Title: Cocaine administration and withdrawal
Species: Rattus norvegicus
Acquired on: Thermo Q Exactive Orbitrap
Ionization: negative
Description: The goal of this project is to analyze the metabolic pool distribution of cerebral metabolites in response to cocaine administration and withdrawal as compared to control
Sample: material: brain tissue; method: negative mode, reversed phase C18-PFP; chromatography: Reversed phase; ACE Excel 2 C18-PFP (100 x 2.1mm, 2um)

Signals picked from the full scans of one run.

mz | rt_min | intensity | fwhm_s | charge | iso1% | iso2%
845.0 | 5.66 | 9.3e3 | 4 | - | - | -
730.8 | 5.66 | 6.6e3 | 6 | - | - | -
586.4 | 5.66 | 5.6e3 | 5 | - | - | -
806.3 | 5.66 | 1.7e4 | 5 | 1 | 58 | -
746.6 | 5.66 | 1.2e4 | 4 | - | - | -
951.9 | 5.66 | 1.1e4 | 6 | 1 | 56 | -
380.6 | 5.66 | 1.1e4 | 3 | - | - | -
703.5 | 5.66 | 7.7e3 | 5 | - | - | -
228.8 | 5.66 | 6.6e3 | 3 | - | - | -
681.8 | 5.66 | 6.0e3 | 3 | - | - | -
880.3 | 5.66 | 5.7e3 | 5 | - | - | -
358.2 | 5.66 | 5.5e3 | 9 | - | - | -
129.0 | 5.67 | 1.4e4 | 32 | - | - | -
553.4 | 5.67 | 1.3e4 | 4 | - | - | -
912.4 | 5.67 | 1.0e4 | 4 | - | - | -
985.6 | 5.67 | 1.0e4 | 2 | - | - | -
469.3 | 5.67 | 7.9e3 | 3 | - | - | -
976.1 | 5.67 | 7.1e3 | 4 | - | - | -
201.1 | 5.67 | 6.6e3 | 17 | - | - | -
932.3 | 5.68 | 1.9e4 | 5 | 1 | 88 | -
928.0 | 5.68 | 1.8e4 | 8 | - | - | -
379.4 | 5.68 | 1.6e4 | 4 | - | - | -
692.8 | 5.68 | 8.8e3 | 5 | 1 | 68 | -
970.8 | 5.68 | 8.6e3 | 9 | - | - | -
909.3 | 5.68 | 8.2e3 | 3 | - | - | -
829.6 | 5.68 | 8.0e3 | 3 | - | - | -
437.1 | 5.68 | 6.2e3 | 5 | - | - | -
813.8 | 5.68 | 6.0e3 | 7 | - | - | -
159.0 | 5.68 | 5.7e3 | 7 | - | - | -
846.6 | 5.68 | 5.6e3 | 4 | - | - | -
531.5 | 5.68 | 3.0e4 | 6 | 1 | 35 | -
928.9 | 5.68 | 2.0e4 | 6 | - | - | -
742.6 | 5.68 | 1.6e4 | 6 | - | - | -
823.9 | 5.68 | 1.6e4 | 4 | - | - | -
936.8 | 5.68 | 1.2e4 | 7 | - | - | -
687.3 | 5.68 | 1.1e4 | 3 | - | - | -
827.7 | 5.68 | 1.0e4 | 3 | - | - | -
776.9 | 5.68 | 1.0e4 | 3 | - | - | -
750.0 | 5.68 | 9.6e3 | 5 | - | - | -
963.5 | 5.68 | 9.6e3 | 2 | - | - | -
815.3 | 5.68 | 9.2e3 | 2 | - | - | -
608.9 | 5.68 | 8.7e3 | 11 | - | - | -
810.5 | 5.68 | 8.1e3 | 5 | - | - | -
370.2 | 5.68 | 7.8e3 | 6 | - | - | -
607.7 | 5.68 | 7.4e3 | 9 | - | - | -
441.3 | 5.68 | 7.3e3 | 12 | - | - | -
950.9 | 5.68 | 7.2e3 | 4 | - | - | -
558.1 | 5.68 | 6.7e3 | 6 | - | - | -
869.4 | 5.68 | 6.4e3 | 6 | - | - | -
615.6 | 5.68 | 6.1e3 | 1 | - | - | -
767.4 | 5.68 | 5.5e3 | 2 | - | - | -
415.0 | 5.69 | 3.1e4 | 7 | - | - | -
914.2 | 5.69 | 2.7e4 | 4 | - | - | -
964.9 | 5.69 | 2.7e4 | 8 | - | - | -
923.1 | 5.69 | 2.7e4 | 3 | - | - | -
334.4 | 5.69 | 2.4e4 | 5 | - | - | -
926.5 | 5.69 | 1.3e4 | 5 | - | - | -
803.4 | 5.69 | 1.2e4 | 3 | - | - | -
661.6 | 5.69 | 1.1e4 | 4 | - | - | -
251.1 | 5.69 | 9.3e3 | 4 | - | - | -
936.0 | 5.69 | 8.7e3 | 3 | - | - | -
751.4 | 5.69 | 8.2e3 | 3 | - | - | -
893.0 | 5.69 | 7.5e3 | 3 | - | - | -
451.5 | 5.69 | 5.7e3 | 3 | - | - | -
911.1 | 5.69 | 5.5e3 | 2 | - | - | -
410.4 | 5.70 | 1.8e4 | 5 | - | - | -
392.9 | 5.70 | 1.8e4 | 2 | - | - | -
987.8 | 5.70 | 1.7e4 | 9 | - | - | -
959.6 | 5.70 | 1.6e4 | 13 | - | - | -
946.5 | 5.70 | 1.2e4 | 4 | - | - | -
337.4 | 5.70 | 9.4e3 | 8 | - | - | -
356.3 | 5.70 | 9.2e3 | 3 | - | - | -
579.8 | 5.70 | 9.1e3 | 6 | - | - | -
809.4 | 5.70 | 7.5e3 | 6 | - | - | -
493.5 | 5.70 | 7.4e3 | 8 | - | - | -
523.3 | 5.70 | 7.1e3 | 2 | - | - | -
741.7 | 5.70 | 6.3e3 | 8 | - | - | -
566.9 | 5.70 | 6.2e3 | 4 | - | - | -
924.2 | 5.71 | 2.7e4 | 5 | - | - | -
336.4 | 5.71 | 1.9e4 | 6 | - | - | -
422.5 | 5.71 | 8.9e3 | 9 | - | - | -
669.8 | 5.71 | 8.4e3 | 3 | - | - | -
355.0 | 5.71 | 7.4e3 | 4 | - | - | -
400.2 | 5.71 | 7.4e3 | 6 | - | - | -
705.5 | 5.71 | 7.0e3 | 6 | - | - | -
659.9 | 5.71 | 2.0e4 | 2 | - | - | -
896.6 | 5.71 | 1.6e4 | 4 | - | - | -
634.6 | 5.71 | 1.3e4 | 3 | - | - | -
981.6 | 5.71 | 1.2e4 | 6 | - | - | -
654.6 | 5.71 | 1.1e4 | 6 | - | - | -
749.1 | 5.71 | 1.0e4 | 3 | - | - | -
448.5 | 5.71 | 9.5e3 | 5 | - | - | -
686.1 | 5.71 | 9.1e3 | 6 | - | - | -
984.8 | 5.71 | 5.8e3 | 3 | - | - | -
909.1 | 5.71 | 5.7e3 | 11 | - | - | -
588.1 | 5.72 | 2.9e4 | 6 | - | - | -
575.8 | 5.72 | 1.6e4 | 3 | - | - | -
828.6 | 5.72 | 1.4e4 | 3 | - | - | -
635.9 | 5.72 | 1.3e4 | 10 | - | - | -
971.7 | 5.72 | 1.2e4 | 3 | - | - | -
637.3 | 5.72 | 1.1e4 | 16 | - | - | -
335.4 | 5.72 | 9.4e3 | 2 | - | - | -
809.0 | 5.72 | 8.5e3 | 3 | 1 | 51 | -
732.1 | 5.72 | 8.0e3 | 4 | - | - | -
680.5 | 5.72 | 6.9e3 | 2 | - | - | -
968.5 | 5.72 | 6.2e3 | 3 | 1 | 88 | -
786.8 | 5.72 | 6.2e3 | 2 | - | - | -
724.2 | 5.72 | 6.0e3 | 3 | - | - | -
957.1 | 5.73 | 3.6e4 | 3 | - | - | -
873.2 | 5.73 | 2.7e4 | 3 | - | - | -
979.3 | 5.73 | 1.9e4 | 5 | - | - | -
543.9 | 5.73 | 1.8e4 | 2 | - | - | -
960.0 | 5.73 | 1.5e4 | 4 | - | - | -
657.5 | 5.73 | 1.3e4 | 4 | - | - | -
405.4 | 5.73 | 1.1e4 | 4 | - | - | -
986.4 | 5.73 | 1.1e4 | 3 | - | - | -
681.5 | 5.73 | 1.1e4 | 5 | - | - | -
899.8 | 5.73 | 1.1e4 | 6 | - | - | -
801.9 | 5.73 | 1.1e4 | 7 | - | - | -
815.3 | 5.73 | 1.1e4 | 2 | - | - | -
687.7 | 5.73 | 9.7e3 | 7 | - | - | -
527.4 | 5.73 | 8.2e3 | 4 | - | - | -
500.3 | 5.73 | 7.9e3 | 2 | - | - | -
949.9 | 5.73 | 6.8e3 | 3 | - | - | -
598.5 | 5.73 | 6.6e3 | 6 | - | - | -
197.1 | 5.73 | 6.0e3 | 8 | - | - | -
695.4 | 5.73 | 3.5e4 | 2 | 1 | 50 | 24
789.6 | 5.73 | 2.7e4 | 16 | - | - | -
393.1 | 5.73 | 1.4e4 | 8 | - | - | -
536.5 | 5.73 | 1.3e4 | 3 | - | - | -
683.2 | 5.73 | 1.2e4 | 2 | - | - | -
818.8 | 5.73 | 1.2e4 | 2 | - | - | -
340.3 | 5.73 | 9.7e3 | 5 | - | - | -
620.3 | 5.73 | 7.2e3 | 6 | - | - | -
396.4 | 5.73 | 6.6e3 | 3 | - | - | -
611.2 | 5.73 | 6.4e3 | 6 | - | - | -
882.5 | 5.74 | 3.6e4 | 18 | - | - | -
915.1 | 5.74 | 2.9e4 | 3 | - | - | -
535.6 | 5.74 | 1.8e4 | 6 | - | - | -
619.6 | 5.74 | 9.9e3 | 3 | - | - | -
849.9 | 5.74 | 9.4e3 | 2 | - | - | -
397.4 | 5.74 | 6.0e3 | 4 | - | - | -
837.3 | 5.75 | 1.6e4 | 3 | - | - | -
496.5 | 5.75 | 1.4e4 | 4 | 1 | 28 | -
460.4 | 5.75 | 1.4e4 | 4 | - | - | -
958.7 | 5.75 | 1.3e4 | 6 | - | - | -
801.0 | 5.75 | 1.3e4 | 9 | - | - | -
792.8 | 5.75 | 1.2e4 | 3 | - | - | -
398.7 | 5.75 | 1.2e4 | 5 | - | - | -
676.9 | 5.75 | 1.2e4 | 4 | - | - | -
685.4 | 5.75 | 1.2e4 | 3 | - | - | -
711.2 | 5.75 | 1.1e4 | 5 | - | - | -
920.5 | 5.75 | 1.1e4 | 8 | - | - | -
650.9 | 5.75 | 9.8e3 | 5 | - | - | -
774.9 | 5.75 | 9.4e3 | 2 | - | - | -
778.4 | 5.75 | 8.0e3 | 12 | - | - | -
894.0 | 5.75 | 6.5e3 | 3 | - | - | -
765.5 | 5.76 | 3.5e4 | 13 | - | - | -
915.4 | 5.76 | 2.9e4 | 14 | - | - | -
595.1 | 5.76 | 2.2e4 | 3 | - | - | -
418.4 | 5.76 | 1.5e4 | 5 | - | - | -
684.2 | 5.76 | 1.5e4 | 4 | - | - | -
782.5 | 5.76 | 1.4e4 | 3 | - | - | -
670.8 | 5.76 | 1.1e4 | 4 | - | - | -
798.7 | 5.76 | 8.7e3 | 3 | - | - | -
689.7 | 5.76 | 8.2e3 | 5 | - | - | -
844.2 | 5.76 | 7.0e3 | 11 | - | - | -
679.6 | 5.76 | 6.4e3 | 10 | - | - | -
911.5 | 5.76 | 5.7e3 | 3 | - | - | -
594.1 | 5.76 | 3.4e4 | 2 | - | - | -
986.8 | 5.76 | 2.0e4 | 3 | - | - | -
788.6 | 5.76 | 1.7e4 | 3 | - | - | -
936.3 | 5.76 | 1.3e4 | 5 | 1 | 87 | -
593.4 | 5.76 | 1.1e4 | 5 | - | - | -
703.1 | 5.76 | 9.1e3 | 4 | - | - | -
962.3 | 5.76 | 8.7e3 | 4 | - | - | -
383.2 | 5.76 | 8.7e3 | 2 | - | - | -
708.6 | 5.76 | 8.0e3 | 8 | - | - | -
823.5 | 5.76 | 7.8e3 | 3 | - | - | -
948.7 | 5.76 | 6.5e3 | 2 | - | - | -
930.2 | 5.77 | 3.7e4 | 14 | - | - | -
459.5 | 5.77 | 3.7e4 | 6 | - | - | -
923.3 | 5.77 | 3.4e4 | 2 | - | - | -
564.6 | 5.77 | 3.0e4 | 17 | 1 | 34 | 23
375.0 | 5.77 | 2.9e4 | 3 | 1 | 24 | 22
918.5 | 5.77 | 2.8e4 | 3 | 1 | 49 | -
944.7 | 5.77 | 2.3e4 | 5 | - | - | -
789.4 | 5.77 | 2.2e4 | 7 | - | - | -
421.4 | 5.77 | 1.9e4 | 5 | - | - | -
956.2 | 5.77 | 1.8e4 | 14 | - | - | -
406.6 | 5.77 | 1.6e4 | 3 | - | - | -
927.1 | 5.77 | 1.6e4 | 7 | - | - | -
942.5 | 5.77 | 1.4e4 | 3 | - | - | -
872.5 | 5.77 | 1.4e4 | 4 | - | - | -
787.4 | 5.77 | 1.1e4 | 11 | - | - | -
579.5 | 5.77 | 1.0e4 | 3 | - | - | -
323.4 | 5.77 | 7.8e3 | 4 | - | - | -
712.0 | 5.77 | 7.6e3 | 9 | - | - | -
828.2 | 5.77 | 7.4e3 | 4 | - | - | -
976.4 | 5.77 | 7.4e3 | 6 | - | - | -
